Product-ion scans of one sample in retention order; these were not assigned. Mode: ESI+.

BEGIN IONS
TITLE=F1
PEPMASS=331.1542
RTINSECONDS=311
148.988 100
331.155 55
166.998 35
294.276 19
169.000 13
314.307 11
109.103 11
158.076 11
329.192 11
130.971 10
148.947 10
312.295 10
264.265 10
149.052 9
150.982 9
297.201 9
149.982 8
174.122 8
223.161 7
279.223 7
219.169 7
214.185 6
END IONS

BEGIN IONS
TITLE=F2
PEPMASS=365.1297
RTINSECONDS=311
365.131 100
275.153 90
257.143 35
239.129 34
293.166 32
347.122 26
258.142 16
240.134 14
293.365 12
347.264 11
348.122 11
241.160 10
215.186 10
277.183 10
363.227 9
93.074 9
200.974 9
311.171 9
301.003 8
239.182 8
275.056 8
361.101 8
END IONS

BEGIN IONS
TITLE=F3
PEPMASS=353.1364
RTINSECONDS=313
353.137 100
152.962 11
291.209 11
130.052 10
191.181 10
209.115 8
351.161 8
170.970 7
351.228 7
225.105 6
351.187 6
95.084 5
247.088 4
END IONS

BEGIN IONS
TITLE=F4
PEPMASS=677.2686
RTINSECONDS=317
677.267 100
353.138 43
365.131 9
184.184 8
331.175 8
355.141 8
371.230 8
503.309 8
493.130 8
518.097 8
176.141 7
308.978 7
487.230 7
117.095 7
371.168 7
419.138 7
571.294 7
133.088 7
146.093 7
584.950 7
619.082 7
195.103 6
END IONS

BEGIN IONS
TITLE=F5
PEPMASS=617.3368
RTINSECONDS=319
183.175 100
184.180 19
353.139 18
251.079 17
291.163 15
85.108 13
183.141 13
597.318 12
222.115 10
353.114 10
83.075 10
332.161 10
95.077 10
99.113 10
293.156 10
470.298 10
180.920 9
367.124 9
183.865 9
259.114 9
309.180 9
579.323 9
END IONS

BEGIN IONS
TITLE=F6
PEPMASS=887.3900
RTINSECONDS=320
887.391 100
221.141 21
490.202 18
162.137 17
416.257 15
87.044 11
177.112 11
247.169 11
362.897 11
239.133 11
336.271 11
365.131 11
457.252 11
553.340 10
510.298 10
373.212 9
884.546 9
161.112 9
319.924 9
704.379 9
885.471 9
133.081 8
END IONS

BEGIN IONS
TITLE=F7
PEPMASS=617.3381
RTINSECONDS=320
183.176 100
165.164 32
109.100 30
353.135 25
184.180 18
257.130 17
265.165 16
309.167 14
257.155 14
273.170 14
275.152 14
95.090 13
211.020 13
532.037 13
186.083 12
182.916 12
252.084 11
347.895 11
227.120 10
310.183 10
332.164 10
311.180 10
END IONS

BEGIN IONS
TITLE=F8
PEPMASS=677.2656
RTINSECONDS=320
677.267 100
354.137 28
353.137 22
658.293 17
570.275 11
662.295 11
641.293 10
477.093 10
169.056 10
257.142 9
657.290 9
419.305 8
592.672 8
347.114 8
383.148 8
183.182 7
239.145 7
653.265 7
87.040 7
124.121 7
308.970 7
290.944 7
END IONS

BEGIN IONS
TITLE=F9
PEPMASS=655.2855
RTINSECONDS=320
331.157 100
655.293 59
365.129 53
275.151 52
347.120 42
308.959 36
653.321 35
333.152 32
474.128 31
290.953 29
383.145 29
473.117 29
283.180 27
367.131 25
332.159 25
475.145 24
491.128 24
183.178 23
218.986 23
329.216 23
401.150 23
249.834 22
END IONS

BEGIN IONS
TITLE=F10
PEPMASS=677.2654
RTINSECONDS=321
677.270 100
353.135 21
656.281 9
349.119 8
354.134 8
275.158 7
675.260 6
200.971 6
337.240 6
97.099 6
257.147 6
278.013 6
283.171 6
338.136 5
587.298 5
456.324 5
473.993 5
118.090 5
349.160 5
370.010 5
497.096 5
671.408 5
END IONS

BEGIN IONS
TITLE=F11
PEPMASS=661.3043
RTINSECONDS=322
353.137 100
354.139 20
355.135 16
133.092 13
353.224 11
558.284 11
365.131 10
161.122 10
276.955 10
332.159 10
355.278 10
270.127 10
353.426 10
383.147 10
529.226 10
565.066 10
659.344 9
117.080 9
477.129 9
627.355 9
653.744 9
294.970 8
END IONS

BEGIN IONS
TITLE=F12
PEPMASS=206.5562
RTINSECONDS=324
105.033 100
197.014 22
106.041 21
160.991 21
179.000 19
188.977 18
END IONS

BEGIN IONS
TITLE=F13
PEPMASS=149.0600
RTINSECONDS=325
149.061 100
105.034 45
END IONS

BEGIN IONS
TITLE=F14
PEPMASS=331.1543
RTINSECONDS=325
149.060 100
148.988 53
331.157 17
150.063 15
167.000 9
313.242 8
231.130 7
315.120 6
149.989 5
311.139 5
113.057 5
249.070 5
150.976 4
106.036 4
END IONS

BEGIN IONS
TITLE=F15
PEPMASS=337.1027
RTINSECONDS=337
337.104 100
308.978 24
335.217 23
105.072 22
269.189 18
298.201 16
271.045 15
225.075 14
335.133 14
319.273 12
320.987 12
76.050 11
END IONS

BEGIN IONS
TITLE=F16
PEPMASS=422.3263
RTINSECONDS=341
422.326 100
320.295 30
399.112 22
272.115 22
406.068 20
85.027 19
129.077 17
236.967 17
309.136 17
404.100 17
225.042 16
401.095 16
93.072 15
144.102 15
338.866 15
175.146 15
121.104 14
131.085 14
365.348 14
383.150 14
123.080 13
177.110 13
END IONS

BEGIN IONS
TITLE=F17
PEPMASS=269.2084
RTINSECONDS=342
269.206 100
216.934 25
248.941 23
181.167 22
99.081 21
133.104 20
244.967 18
205.097 17
251.209 14
188.818 11
251.124 8
END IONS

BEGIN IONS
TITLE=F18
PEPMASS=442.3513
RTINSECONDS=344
442.353 100
204.140 32
162.105 20
85.029 19
311.036 19
133.089 18
235.204 18
397.188 18
81.071 18
245.232 18
403.852 18
109.101 17
227.060 17
96.089 16
407.997 16
290.897 16
350.859 16
413.445 16
424.090 16
204.120 15
424.311 15
419.024 14
END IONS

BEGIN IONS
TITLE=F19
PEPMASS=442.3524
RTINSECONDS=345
442.357 100
395.340 25
437.194 23
163.151 23
341.293 23
283.177 21
295.124 21
307.257 21
290.903 20
295.212 20
203.185 20
425.099 19
377.173 18
85.027 17
398.169 17
298.871 16
363.249 16
440.051 14
277.210 13
365.245 10
END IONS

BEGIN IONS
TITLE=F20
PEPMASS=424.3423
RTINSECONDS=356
424.342 100
405.159 18
366.803 8
222.968 7
97.070 7
422.320 7
119.089 6
155.145 6
245.219 6
352.143 6
255.160 5
229.214 5
159.099 5
260.905 5
371.360 5
97.099 5
387.154 5
309.906 5
157.048 5
355.154 5
406.899 5
85.031 4
END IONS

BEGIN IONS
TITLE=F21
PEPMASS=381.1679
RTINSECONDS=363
381.168 100
299.239 9
356.825 8
235.130 7
339.144 6
366.258 6
113.061 6
332.858 6
285.168 6
379.249 6
237.221 5
336.260 4
148.059 3
END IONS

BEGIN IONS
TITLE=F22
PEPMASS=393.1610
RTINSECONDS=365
393.161 100
303.185 54
267.161 39
268.162 21
375.155 20
286.172 14
321.193 14
107.080 13
133.088 12
373.191 11
303.149 10
285.175 10
377.193 9
174.943 9
333.149 9
375.054 8
375.308 8
251.121 8
304.187 8
353.194 8
305.191 8
149.025 7
END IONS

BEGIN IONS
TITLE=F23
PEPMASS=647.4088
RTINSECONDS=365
647.410 100
311.220 30
173.061 29
175.150 26
145.059 25
365.124 25
179.046 24
181.143 24
323.217 22
259.214 20
89.060 19
159.139 18
158.106 17
163.098 17
173.132 17
454.306 17
95.082 17
149.093 17
167.097 17
310.232 17
219.207 16
243.135 16
END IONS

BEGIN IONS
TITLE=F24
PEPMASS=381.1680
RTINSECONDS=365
381.166 100
379.210 13
107.089 10
341.142 10
365.283 10
314.837 9
344.191 5
END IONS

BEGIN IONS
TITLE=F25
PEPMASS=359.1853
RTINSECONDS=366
148.988 100
163.074 85
359.189 22
150.981 21
166.998 17
105.034 13
107.072 12
264.187 11
317.213 11
254.029 10
357.127 10
125.088 8
357.165 8
311.240 7
323.189 7
357.229 7
149.992 7
342.199 6
270.186 6
151.888 5
END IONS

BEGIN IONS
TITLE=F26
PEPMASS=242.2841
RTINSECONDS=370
242.282 100
85.100 21
END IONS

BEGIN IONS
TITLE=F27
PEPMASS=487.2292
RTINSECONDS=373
487.230 100
407.330 17
121.102 15
311.056 15
321.165 15
485.179 14
271.225 12
418.827 12
423.068 12
461.156 12
285.168 11
345.218 11
375.153 11
469.352 11
249.085 9
359.180 9
313.097 9
415.658 7
286.828 4
END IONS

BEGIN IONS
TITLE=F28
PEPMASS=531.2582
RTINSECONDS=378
531.258 100
508.117 19
529.370 19
95.012 18
434.752 15
455.132 12
363.226 11
183.168 11
291.889 11
476.919 11
529.297 9
240.131 9
285.167 9
402.104 9
451.304 9
528.323 9
339.158 8
385.151 8
515.357 8
411.288 8
508.068 8
321.189 7
END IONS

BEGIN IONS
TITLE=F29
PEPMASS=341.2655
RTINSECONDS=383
341.268 100
339.250 23
237.041 19
339.152 17
324.340 17
295.248 15
199.141 14
107.089 13
296.296 13
283.228 12
279.051 11
268.941 11
233.114 7
280.127 5
END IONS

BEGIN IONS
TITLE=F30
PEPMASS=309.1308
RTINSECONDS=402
309.130 100
236.884 8
121.017 7
255.097 7
122.954 7
307.209 7
109.101 6
301.905 4
END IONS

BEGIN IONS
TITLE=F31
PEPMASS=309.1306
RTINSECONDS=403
309.130 100
307.227 12
135.112 11
111.121 10
293.214 10
272.880 9
244.088 9
263.229 7
276.872 6
260.857 6
297.076 6
END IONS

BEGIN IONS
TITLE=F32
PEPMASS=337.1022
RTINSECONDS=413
337.103 100
321.377 27
297.169 24
217.040 20
143.002 19
209.021 19
313.147 19
315.184 18
207.073 18
303.181 18
335.294 18
189.005 16
317.139 14
255.813 13
222.808 5
END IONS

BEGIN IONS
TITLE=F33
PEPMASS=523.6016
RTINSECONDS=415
523.602 100
177.113 19
339.116 19
104.083 19
309.143 18
304.185 18
319.192 18
271.314 17
521.299 16
321.238 16
327.219 15
219.143 15
298.350 14
345.197 13
418.010 13
483.384 13
443.212 12
184.073 12
469.216 12
83.086 11
517.786 11
472.686 10
END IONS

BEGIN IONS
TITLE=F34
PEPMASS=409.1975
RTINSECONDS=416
409.202 100
356.048 24
99.081 20
162.991 20
407.279 19
284.016 17
295.945 9
303.194 9
299.071 8
END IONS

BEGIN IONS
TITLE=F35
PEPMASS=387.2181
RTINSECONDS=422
148.989 100
387.213 51
208.019 32
124.039 28
167.005 28
149.979 24
304.954 24
98.071 19
133.101 19
359.075 18
382.202 17
150.981 16
167.043 13
END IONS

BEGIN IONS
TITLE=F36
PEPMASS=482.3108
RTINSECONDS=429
482.313 100
289.163 30
441.161 28
458.952 27
475.191 24
240.085 23
259.902 23
472.234 23
133.090 22
260.098 22
287.138 22
448.985 22
262.978 21
351.179 20
459.183 20
97.103 19
208.177 19
230.074 17
438.885 17
175.088 16
333.185 16
357.887 16
END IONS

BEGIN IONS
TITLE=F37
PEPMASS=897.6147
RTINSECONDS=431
897.606 100
893.653 22
698.007 20
391.146 19
797.448 19
893.332 18
445.136 17
643.416 17
829.154 17
894.686 17
397.199 16
689.442 16
795.880 16
859.317 14
310.803 14
525.127 14
758.376 14
692.887 13
518.141 12
895.690 12
770.959 12
243.196 11
END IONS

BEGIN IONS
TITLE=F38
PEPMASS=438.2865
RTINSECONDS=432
438.293 100
421.192 47
331.222 39
423.335 33
435.770 32
310.004 22
177.115 22
237.050 22
240.168 22
295.202 21
306.988 21
185.887 20
249.195 20
89.062 19
117.094 19
301.269 19
197.225 19
190.964 18
201.016 18
285.292 18
407.996 18
419.182 17
END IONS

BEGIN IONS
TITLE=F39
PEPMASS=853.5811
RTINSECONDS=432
853.583 100
597.359 9
409.183 8
797.905 8
525.096 7
174.067 7
573.375 7
389.203 6
447.202 6
677.023 6
796.398 6
851.438 6
808.003 6
849.620 6
850.634 6
478.234 5
814.933 5
851.530 5
460.297 5
534.074 5
850.480 5
539.282 5
END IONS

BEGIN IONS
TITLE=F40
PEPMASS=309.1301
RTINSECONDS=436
309.129 100
245.221 18
133.099 17
307.216 15
292.247 11
165.126 11
175.130 10
280.797 9
265.221 9
184.866 9
268.060 3
END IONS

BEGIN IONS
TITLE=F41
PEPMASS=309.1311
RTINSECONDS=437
309.130 100
150.136 11
273.895 10
134.107 9
245.216 8
END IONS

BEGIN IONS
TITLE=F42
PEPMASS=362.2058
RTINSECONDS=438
250.085 100
232.075 67
233.076 51
250.041 45
204.081 34
177.070 24
285.047 23
105.034 22
252.089 22
360.076 22
203.072 18
206.094 17
251.092 16
223.104 16
291.114 16
343.806 16
299.198 15
317.198 15
226.967 13
206.961 11
314.840 8
337.031 5
END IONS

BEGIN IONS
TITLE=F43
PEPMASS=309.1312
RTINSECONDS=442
309.131 100
258.867 12
221.226 10
161.130 9
263.230 7
181.153 7
307.226 7
170.994 6
END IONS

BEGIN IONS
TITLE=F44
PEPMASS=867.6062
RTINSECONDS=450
867.601 100
865.542 12
699.651 11
782.984 11
747.481 9
516.656 9
863.565 9
822.700 8
554.300 8
795.415 8
865.688 8
505.321 7
461.190 7
853.572 7
864.562 7
569.690 6
640.979 6
782.483 6
226.017 6
785.851 6
866.098 6
863.638 5
END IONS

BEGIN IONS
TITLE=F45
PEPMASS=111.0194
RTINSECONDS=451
111.023 100
100.011 80
100.035 60
END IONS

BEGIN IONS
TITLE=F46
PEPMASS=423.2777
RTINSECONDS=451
423.283 100
272.989 51
398.770 51
306.853 42
395.242 36
402.728 36
403.212 34
333.160 32
421.187 32
315.173 27
377.286 25
173.107 20
END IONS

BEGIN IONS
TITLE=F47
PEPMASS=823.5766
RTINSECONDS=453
823.576 100
738.981 28
442.021 19
684.939 19
287.169 16
821.543 16
734.726 15
739.490 14
822.022 14
125.128 13
691.344 13
737.536 12
739.441 12
819.575 12
315.198 12
656.910 12
538.650 11
486.260 11
714.378 9
739.078 9
777.518 9
667.230 8
END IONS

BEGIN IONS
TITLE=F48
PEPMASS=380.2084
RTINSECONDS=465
357.195 100
174.995 78
151.096 65
199.028 56
358.193 54
169.189 51
268.096 47
155.051 46
203.023 42
172.968 40
205.020 40
209.043 39
378.300 39
340.172 38
156.979 36
157.018 36
150.989 35
189.004 35
181.054 33
185.009 33
211.081 33
339.214 33
END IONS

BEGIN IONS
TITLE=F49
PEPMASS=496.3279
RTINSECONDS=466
496.330 100
481.245 17
88.916 16
421.236 16
201.149 14
284.174 14
284.802 14
289.157 14
239.087 11
344.250 11
133.088 11
472.806 11
494.564 11
458.322 10
478.975 10
375.208 10
382.215 10
344.749 9
494.294 9
477.947 7
479.891 7
493.400 7
END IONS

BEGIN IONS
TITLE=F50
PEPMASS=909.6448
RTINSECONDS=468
909.647 100
309.131 12
331.206 11
787.275 11
329.165 10
464.386 9
696.662 9
394.727 7
545.841 7
905.600 7
472.286 7
835.815 7
903.624 7
385.953 7
885.031 7
252.912 6
267.121 6
717.504 6
905.840 6
826.989 6
381.299 6
424.696 6
END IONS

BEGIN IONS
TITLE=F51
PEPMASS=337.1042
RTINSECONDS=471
337.103 100
213.193 31
320.256 22
260.851 12
127.856 5
END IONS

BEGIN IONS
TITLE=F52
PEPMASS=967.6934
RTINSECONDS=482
967.687 100
175.136 12
923.023 9
284.809 9
707.497 8
665.436 8
964.754 8
433.094 7
902.579 7
912.225 7
620.863 7
868.657 7
957.001 7
624.341 6
777.573 6
930.614 6
299.902 6
965.676 6
762.778 6
801.652 6
452.673 5
815.725 5
END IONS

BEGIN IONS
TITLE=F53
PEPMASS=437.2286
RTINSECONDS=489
437.230 100
264.155 18
117.080 15
231.824 14
111.113 12
407.036 12
320.863 12
254.878 11
404.345 11
252.872 9
302.186 9
435.263 9
END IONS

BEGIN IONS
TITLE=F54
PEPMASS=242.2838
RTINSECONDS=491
242.284 100
241.109 16
241.145 16
242.235 13
END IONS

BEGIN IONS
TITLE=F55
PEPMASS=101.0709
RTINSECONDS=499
101.072 100
88.022 28
END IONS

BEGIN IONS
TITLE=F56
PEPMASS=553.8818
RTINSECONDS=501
553.880 100
173.151 21
550.638 21
231.204 15
115.109 15
190.900 15
455.697 15
536.989 15
185.131 14
245.137 14
185.949 12
347.155 12
503.347 12
550.395 12
223.062 12
371.238 12
551.620 12
551.877 12
116.118 11
175.114 11
518.389 11
445.303 11
END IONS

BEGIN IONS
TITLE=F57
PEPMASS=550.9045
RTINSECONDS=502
173.152 100
115.112 70
331.218 49
298.349 47
360.254 47
117.094 45
539.506 45
542.387 45
543.404 45
319.238 43
540.417 43
427.291 42
488.335 42
505.329 41
446.715 39
550.909 39
249.206 38
339.251 38
423.334 38
443.301 38
447.296 36
174.162 34
END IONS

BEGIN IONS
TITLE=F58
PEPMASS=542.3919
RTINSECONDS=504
173.157 100
117.092 56
231.196 35
443.308 30
214.157 27
331.200 23
482.386 23
207.102 22
115.111 21
267.226 21
463.380 19
540.496 19
309.224 18
175.131 17
293.235 17
176.139 16
310.236 16
466.342 14
249.209 14
371.741 14
485.343 14
501.346 14
END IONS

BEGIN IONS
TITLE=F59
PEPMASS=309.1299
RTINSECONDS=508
309.131 100
172.979 11
209.118 11
221.979 11
262.855 10
195.178 9
220.888 9
226.931 9
223.128 8
288.866 8
94.073 7
249.105 7
249.155 7
133.088 6
245.220 5
306.822 5
305.989 4
END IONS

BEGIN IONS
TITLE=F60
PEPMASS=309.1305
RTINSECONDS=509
309.130 100
262.865 11
275.172 11
149.164 11
181.124 11
263.236 8
268.980 6
282.836 6
307.150 6
241.065 6
245.226 4
162.140 2
END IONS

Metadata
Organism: Homo sapiens
Instrument: maXis
Method: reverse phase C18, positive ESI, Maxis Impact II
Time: Week 6
Clinical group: healthy
Material: skin swab, armpit
Title: Lululemon clothes study
Tags: clothes, beauty
